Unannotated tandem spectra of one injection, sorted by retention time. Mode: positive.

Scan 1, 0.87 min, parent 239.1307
<mz_values>59.053 89.058 105.031 117.093 133.087 155.093 163.074 170.087 177.111 197.092</mz_values>
<intensity_values>10 7 10 7 10 7 100 7 7 7</intensity_values>

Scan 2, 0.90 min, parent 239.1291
<mz_values>89.058 105.035 117.092 133.081 163.063 163.072 163.076 163.081 163.086 239.131</mz_values>
<intensity_values>13 13 10 10 13 87 100 61 16 69</intensity_values>

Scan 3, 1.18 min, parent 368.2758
<mz_values>59.064 101.064 170.104 189.160 199.145 207.174 211.113 351.312 368.278</mz_values>
<intensity_values>3 6 3 3 3 3 3 3 100</intensity_values>

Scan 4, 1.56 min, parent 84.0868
<mz_values>57.075</mz_values>
<intensity_values>100</intensity_values>

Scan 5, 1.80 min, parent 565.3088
<mz_values>104.108 105.108 134.092 178.123 463.882 482.549 487.856 488.989 542.324 565.308</mz_values>
<intensity_values>5 5 5 5 5 5 5 5 11 100</intensity_values>

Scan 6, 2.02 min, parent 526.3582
<mz_values>327.201 425.203 468.299 468.305 468.311 468.320 509.374 509.403 526.357 526.363</mz_values>
<intensity_values>39 39 100 61 100 80 39 80 61 80</intensity_values>

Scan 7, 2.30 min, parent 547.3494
<mz_values>105.113 132.144 186.079 258.053 363.197 420.931 422.199 424.836 427.160 547.346</mz_values>
<intensity_values>5 5 5 5 5 5 5 5 5 100</intensity_values>

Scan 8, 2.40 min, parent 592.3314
<mz_values>87.976 104.109 142.066 279.228 508.053 520.324 520.366 557.453 592.328 592.339</mz_values>
<intensity_values>5 5 5 9 5 5 5 9 100 57</intensity_values>

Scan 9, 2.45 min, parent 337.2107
<mz_values>58.888 59.061 279.090 337.209</mz_values>
<intensity_values>11 83 17 100</intensity_values>

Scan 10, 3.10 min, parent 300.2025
<mz_values>89.062 133.090 177.116 240.983 283.167 283.177 283.182 283.981 300.199 300.204</mz_values>
<intensity_values>11 22 17 11 45 100 45 5 45 50</intensity_values>

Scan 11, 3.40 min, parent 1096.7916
<mz_values>728.052 1096.782 1096.796</mz_values>
<intensity_values>3 100 61</intensity_values>

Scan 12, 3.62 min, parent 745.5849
<mz_values>133.095 745.575 745.583 745.591</mz_values>
<intensity_values>5 52 100 77</intensity_values>

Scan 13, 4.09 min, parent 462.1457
<mz_values>341.020 341.031 429.070 429.079 429.099 445.109 445.121 445.130 462.141 462.150</mz_values>
<intensity_values>24 16 12 20 20 64 100 44 56 60</intensity_values>

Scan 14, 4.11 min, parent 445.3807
<mz_values>59.061 445.375 445.381</mz_values>
<intensity_values>35 86 100</intensity_values>

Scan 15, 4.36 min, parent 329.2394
<mz_values>98.984 98.987 174.986 174.990 174.994 175.001 176.988 252.992 329.239</mz_values>
<intensity_values>16 20 12 20 49 16 16 32 100</intensity_values>

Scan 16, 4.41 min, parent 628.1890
<mz_values>223.065 371.092 371.100 371.106 371.111 445.127 593.136 611.175 628.183 628.197</mz_values>
<intensity_values>11 39 45 33 22 28 17 11 61 100</intensity_values>

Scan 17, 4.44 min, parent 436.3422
<mz_values>149.018 167.034 279.151 329.226 391.279 391.288 391.293 419.368 436.341</mz_values>
<intensity_values>14 9 9 9 36 50 36 18 100</intensity_values>

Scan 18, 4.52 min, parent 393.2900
<mz_values>113.129 149.021 149.026 149.031 150.025 150.030 151.027 167.034 168.040 393.291</mz_values>
<intensity_values>14 23 32 18 27 32 32 14 14 100</intensity_values>

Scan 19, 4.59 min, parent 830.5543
<mz_values>184.065 812.500 812.532 812.548 830.549 830.557</mz_values>
<intensity_values>3 6 10 10 100 74</intensity_values>

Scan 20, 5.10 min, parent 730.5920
<mz_values>133.085 268.706 666.927 668.135 668.456 668.789 670.251 670.884 730.585 730.593</mz_values>
<intensity_values>6 6 6 6 6 6 6 6 94 100</intensity_values>

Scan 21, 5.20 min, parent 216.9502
<mz_values>69.072 98.977 111.117 158.006 158.012 173.076</mz_values>
<intensity_values>6 19 12 31 100 12</intensity_values>

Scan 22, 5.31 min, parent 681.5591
<mz_values>672.980 681.554 681.562</mz_values>
<intensity_values>15 100 92</intensity_values>

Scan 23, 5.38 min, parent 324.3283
<mz_values>59.072 205.078 279.149 279.159 279.168 282.179 307.177 307.236 324.333</mz_values>
<intensity_values>14 28 44 100 58 28 28 28 72</intensity_values>

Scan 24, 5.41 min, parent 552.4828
<mz_values>535.434 535.450 535.473 552.476 552.483</mz_values>
<intensity_values>7 17 7 100 70</intensity_values>

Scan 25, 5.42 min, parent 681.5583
<mz_values>681.473 681.484 681.495 681.510 681.536 681.547 681.554 681.562 681.584 681.993</mz_values>
<intensity_values>18 43 46 54 35 72 100 75 24 21</intensity_values>

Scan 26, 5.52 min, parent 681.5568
<mz_values>672.966 681.555 681.562</mz_values>
<intensity_values>6 52 100</intensity_values>

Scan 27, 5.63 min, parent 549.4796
<mz_values>540.899 540.905 540.912 549.479</mz_values>
<intensity_values>31 31 46 100</intensity_values>

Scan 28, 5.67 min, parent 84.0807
<mz_values>56.059 84.077 84.080 84.084</mz_values>
<intensity_values>5 61 100 67</intensity_values>

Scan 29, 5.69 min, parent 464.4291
<mz_values>74.098 447.103 447.109 447.115 447.390 447.396 447.405 447.411 464.428 464.434</mz_values>
<intensity_values>22 17 17 22 45 45 39 67 100 50</intensity_values>

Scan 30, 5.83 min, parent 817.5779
<mz_values>756.536 774.573 799.548 799.556 817.567 817.579</mz_values>
<intensity_values>7 10 17 20 100 69</intensity_values>

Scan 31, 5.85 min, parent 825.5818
<mz_values>134.029 807.551 807.559 807.575 807.587 807.599 825.581 825.589</mz_values>
<intensity_values>5 33 33 27 38 22 84 100</intensity_values>

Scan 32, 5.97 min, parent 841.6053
<mz_values>184.073 823.557 841.609 841.617</mz_values>
<intensity_values>16 50 100 82</intensity_values>

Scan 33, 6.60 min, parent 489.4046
<mz_values>59.060 193.206 328.255 388.211 389.005 400.319 404.889 427.926 431.338 489.408</mz_values>
<intensity_values>25 5 5 5 5 5 5 5 10 100</intensity_values>

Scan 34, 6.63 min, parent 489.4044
<mz_values>58.890 59.060 59.064 251.138 489.406</mz_values>
<intensity_values>5 14 19 5 100</intensity_values>

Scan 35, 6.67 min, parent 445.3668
<mz_values>59.064 185.117 186.120 341.013 428.369 428.375 428.384 445.360 445.372</mz_values>
<intensity_values>55 34 45 34 77 100 55 100 100</intensity_values>

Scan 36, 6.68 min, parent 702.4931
<mz_values>107.086 640.958 685.522 702.487 702.495</mz_values>
<intensity_values>4 9 9 63 100</intensity_values>

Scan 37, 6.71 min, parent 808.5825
<mz_values>184.067 184.082 790.569 808.575 808.583 808.591</mz_values>
<intensity_values>5 5 10 80 75 100</intensity_values>

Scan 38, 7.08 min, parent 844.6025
<mz_values>810.589 826.565 826.605 844.592 844.600 844.612</mz_values>
<intensity_values>20 7 14 73 100 62</intensity_values>

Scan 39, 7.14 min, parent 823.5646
<mz_values>184.077 804.571 805.509 823.566 823.574</mz_values>
<intensity_values>4 9 9 68 100</intensity_values>

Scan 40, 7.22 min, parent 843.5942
<mz_values>184.069 825.565 825.577 825.602 843.590 843.606</mz_values>
<intensity_values>9 13 22 13 100 81</intensity_values>

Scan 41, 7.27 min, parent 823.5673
<mz_values>594.444 740.667 742.318 749.367 762.220 779.780 823.561 823.569 823.577</mz_values>
<intensity_values>6 6 6 6 6 12 62 56 100</intensity_values>

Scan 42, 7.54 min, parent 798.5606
<mz_values>184.067 780.563 798.555 798.567</mz_values>
<intensity_values>6 6 100 74</intensity_values>

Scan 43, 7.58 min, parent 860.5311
<mz_values>599.499 600.485 600.495 600.513 860.524 860.532</mz_values>
<intensity_values>45 55 55 66 100 89</intensity_values>

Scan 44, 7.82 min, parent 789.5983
<mz_values>731.525 731.532 731.540 731.547 731.555 789.595</mz_values>
<intensity_values>37 37 100 91 82 100</intensity_values>

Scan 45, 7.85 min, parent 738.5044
<mz_values>59.061 184.073 738.493 738.501 738.513</mz_values>
<intensity_values>5 5 55 100 55</intensity_values>

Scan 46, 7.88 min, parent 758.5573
<mz_values>86.100 185.071 758.555</mz_values>
<intensity_values>3 3 100</intensity_values>

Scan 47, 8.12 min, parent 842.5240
<mz_values>784.542 784.558 784.574 842.515 842.528 842.536</mz_values>
<intensity_values>25 25 33 89 100 60</intensity_values>

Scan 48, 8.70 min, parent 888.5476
<mz_values>717.412 806.542 806.554 806.562 806.578 806.594 864.626 888.541 888.554</mz_values>
<intensity_values>18 18 30 30 61 36 18 100 82</intensity_values>

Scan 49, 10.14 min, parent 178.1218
<mz_values>54.041 58.065 91.054 91.065 101.097 119.046 119.051 159.971 178.120 178.125</mz_values>
<intensity_values>2 2 4 4 2 6 6 4 100 68</intensity_values>

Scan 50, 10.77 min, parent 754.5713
<mz_values>184.086 612.533 613.541 731.592 731.615 754.570 754.577</mz_values>
<intensity_values>5 10 15 10 15 100 88</intensity_values>

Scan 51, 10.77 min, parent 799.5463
<mz_values>184.078 658.433 739.478 740.458 799.535 799.543 799.551</mz_values>
<intensity_values>6 6 6 6 67 83 100</intensity_values>

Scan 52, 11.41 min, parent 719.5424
<mz_values>465.359 577.524 578.495 578.512 578.526 578.533 717.373 719.535 719.543</mz_values>
<intensity_values>3 3 7 14 17 14 7 100 49</intensity_values>

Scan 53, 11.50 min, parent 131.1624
<mz_values>58.078 60.058 72.046 73.069 74.098 74.103 86.062 89.039 131.162</mz_values>
<intensity_values>4 4 4 4 4 4 4 4 100</intensity_values>

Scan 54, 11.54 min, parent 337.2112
<mz_values>59.064 337.209</mz_values>
<intensity_values>100 100</intensity_values>

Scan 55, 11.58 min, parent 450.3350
<mz_values>59.060 59.067 59.071 59.079 59.902 60.062 60.071 348.902 450.333 450.339</mz_values>
<intensity_values>14 14 5 5 5 5 9 5 100 86</intensity_values>

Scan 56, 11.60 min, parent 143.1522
<mz_values>57.084 82.997 84.081 84.085 101.005 101.106 102.092 143.151</mz_values>
<intensity_values>7 14 36 29 14 29 14 100</intensity_values>

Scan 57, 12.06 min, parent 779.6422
<mz_values>721.567 721.578 721.586 721.593 721.604 779.639 779.651</mz_values>
<intensity_values>42 47 79 100 53 91 96</intensity_values>

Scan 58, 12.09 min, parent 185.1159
<mz_values>58.071 84.082 126.092 126.103 167.146 185.113 185.119</mz_values>
<intensity_values>5 10 15 10 10 100 60</intensity_values>

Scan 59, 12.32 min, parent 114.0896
<mz_values>55.066 67.057 68.054 69.076 77.038 79.055 79.068 85.941 114.087 114.092</mz_values>
<intensity_values>4 4 4 9 4 4 4 4 50 100</intensity_values>

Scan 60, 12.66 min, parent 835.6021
<mz_values>413.276 782.508 784.497 784.671 835.605</mz_values>
<intensity_values>5 5 5 5 100</intensity_values>

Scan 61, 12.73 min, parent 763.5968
<mz_values>59.066 601.517 763.594 763.602</mz_values>
<intensity_values>5 9 76 100</intensity_values>

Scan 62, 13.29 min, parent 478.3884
<mz_values>59.060 84.084 88.110 88.112 88.115 88.119 461.290 478.390</mz_values>
<intensity_values>3 3 60 100 57 20 6 68</intensity_values>

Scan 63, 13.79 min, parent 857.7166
<mz_values>799.632 799.643 799.655 799.663 799.683 799.695 857.715</mz_values>
<intensity_values>26 42 79 90 45 30 100</intensity_values>

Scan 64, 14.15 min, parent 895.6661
<mz_values>789.666 835.662 843.633 895.660 895.668 895.677</mz_values>
<intensity_values>5 8 8 74 100 55</intensity_values>

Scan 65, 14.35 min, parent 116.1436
<mz_values>74.098 116.144</mz_values>
<intensity_values>10 100</intensity_values>

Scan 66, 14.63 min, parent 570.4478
<mz_values>88.123 553.280 553.426 570.440 570.447</mz_values>
<intensity_values>20 20 39 80 100</intensity_values>

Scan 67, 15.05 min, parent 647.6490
<mz_values>629.668 647.645 647.652</mz_values>
<intensity_values>10 70 100</intensity_values>

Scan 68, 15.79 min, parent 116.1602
<mz_values>72.082 74.098</mz_values>
<intensity_values>7 100</intensity_values>

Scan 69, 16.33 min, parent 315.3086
<mz_values>248.236 248.249 266.246 266.251 266.257 298.252 298.279 298.284 298.296 315.308</mz_values>
<intensity_values>12 16 8 16 12 12 39 39 16 100</intensity_values>

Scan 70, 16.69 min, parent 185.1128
<mz_values>84.078 126.971 142.933 143.967 157.098 167.968 185.113</mz_values>
<intensity_values>12 12 12 19 12 12 100</intensity_values>

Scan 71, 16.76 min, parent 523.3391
<mz_values>464.303 465.281 465.287 465.296 465.302 465.309 523.332</mz_values>
<intensity_values>9 33 38 100 38 52 19</intensity_values>

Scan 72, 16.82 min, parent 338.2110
<mz_values>59.062 59.069 60.064 60.071 60.081 205.088 338.209</mz_values>
<intensity_values>100 58 10 10 10 10 79</intensity_values>

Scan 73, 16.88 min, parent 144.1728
<mz_values>59.064 60.047 60.053 85.102 102.089 102.093 102.129 144.170 144.173 144.177</mz_values>
<intensity_values>10 16 16 10 26 31 16 31 100 53</intensity_values>

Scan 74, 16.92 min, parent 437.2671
<mz_values>181.026 181.037 377.126 377.203 379.198 437.263</mz_values>
<intensity_values>22 11 34 34 16 100</intensity_values>

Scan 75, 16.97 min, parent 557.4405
<mz_values>170.124 414.268 557.432 557.439 557.446</mz_values>
<intensity_values>10 10 100 65 40</intensity_values>

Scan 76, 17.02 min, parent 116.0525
<mz_values>72.083 74.098</mz_values>
<intensity_values>5 100</intensity_values>

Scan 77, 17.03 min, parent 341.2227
<mz_values>59.060 59.064 59.070 179.024 179.030 239.081 280.930 341.222</mz_values>
<intensity_values>28 18 28 46 37 18 18 100</intensity_values>

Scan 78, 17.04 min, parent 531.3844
<mz_values>531.219 531.326 531.369 531.375 531.382 531.392 531.405 531.414 531.421 531.431</mz_values>
<intensity_values>18 23 37 50 100 73 59 32 46 23</intensity_values>

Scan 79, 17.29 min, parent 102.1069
<mz_values>58.067 60.049 60.085 72.082 74.098</mz_values>
<intensity_values>21 100 85 14 45</intensity_values>

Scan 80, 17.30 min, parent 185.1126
<mz_values>84.082 124.962 126.090 142.941 142.969 143.963 166.970 167.969 185.115</mz_values>
<intensity_values>14 9 9 14 9 9 9 14 100</intensity_values>

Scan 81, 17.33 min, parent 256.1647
<mz_values>89.058 89.062 133.085 214.139 239.140 239.146 239.153</mz_values>
<intensity_values>10 16 10 10 31 74 100</intensity_values>

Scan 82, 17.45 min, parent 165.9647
<mz_values>80.947 107.967 124.087 124.112 124.935 124.978 149.128 149.133 165.964 165.968</mz_values>
<intensity_values>22 11 22 11 22 11 28 16 100 84</intensity_values>

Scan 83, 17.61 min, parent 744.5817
<mz_values>744.290 744.437 744.471 744.521 744.545 744.564 744.579 744.587 744.595 744.606</mz_values>
<intensity_values>12 21 21 21 24 71 71 100 66 71</intensity_values>

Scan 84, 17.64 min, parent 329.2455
<mz_values>98.984 98.991 174.988 174.992 176.984 250.992 252.992 252.997 329.244</mz_values>
<intensity_values>40 30 50 60 30 30 50 90 100</intensity_values>

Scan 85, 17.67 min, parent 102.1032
<mz_values>58.070 60.048 60.083 74.099</mz_values>
<intensity_values>19 100 75 41</intensity_values>

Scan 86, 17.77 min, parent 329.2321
<mz_values>98.987 174.986 174.994 176.983 251.003 252.984 252.995 329.235</mz_values>
<intensity_values>38 23 53 31 46 31 38 100</intensity_values>

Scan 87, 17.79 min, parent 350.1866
<mz_values>350.061 350.174 350.185 350.193 350.211 350.217 350.232 350.246 350.336 350.351</mz_values>
<intensity_values>12 40 100 48 18 23 12 12 18 20</intensity_values>

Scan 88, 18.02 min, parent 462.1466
<mz_values>341.012 429.082 429.087 445.103 445.112 445.118 445.124 462.140 462.146 462.152</mz_values>
<intensity_values>17 22 30 30 48 96 69 74 100 48</intensity_values>

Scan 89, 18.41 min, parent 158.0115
<mz_values>54.992 97.991 97.998 98.973 98.976 98.980 126.965 139.999 158.010 158.013</mz_values>
<intensity_values>6 7 7 71 100 71 6 6 68 62</intensity_values>

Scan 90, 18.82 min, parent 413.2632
<mz_values>59.064 59.069 309.919 368.991 413.262 413.268</mz_values>
<intensity_values>13 19 13 19 94 100</intensity_values>

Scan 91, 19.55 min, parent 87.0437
<mz_values>59.050 59.055 70.027 87.041 87.045</mz_values>
<intensity_values>32 34 16 100 66</intensity_values>

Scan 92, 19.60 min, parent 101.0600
<mz_values>54.995 56.054 56.986 57.073 59.053 59.060 59.065 59.070 83.084 101.061</mz_values>
<intensity_values>24 24 24 24 24 49 100 76 49 49</intensity_values>

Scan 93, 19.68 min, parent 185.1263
<mz_values>55.059 84.083 126.087 143.995 144.028 144.058 167.113 167.143 185.123</mz_values>
<intensity_values>12 24 24 38 24 24 24 24 100</intensity_values>

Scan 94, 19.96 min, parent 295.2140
<mz_values>161.127 245.230 263.231 263.243</mz_values>
<intensity_values>38 77 58 100</intensity_values>

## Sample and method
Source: Homo sapiens
Preparation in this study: Plasma lipid extraction; UPLC (ACQUITY H-Class) coupled to TripleTOF 5600 mass spectrometer.
Study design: Plasma lipidomics of women with cervical intraepithelial neoplasia grades 1 and 2/3, cervical cancer, and healthy controls. The study asks how plasma lipids change along progression from normal to precancer to cancer.
Clinical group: cervical cancer
Material: plasma
Project: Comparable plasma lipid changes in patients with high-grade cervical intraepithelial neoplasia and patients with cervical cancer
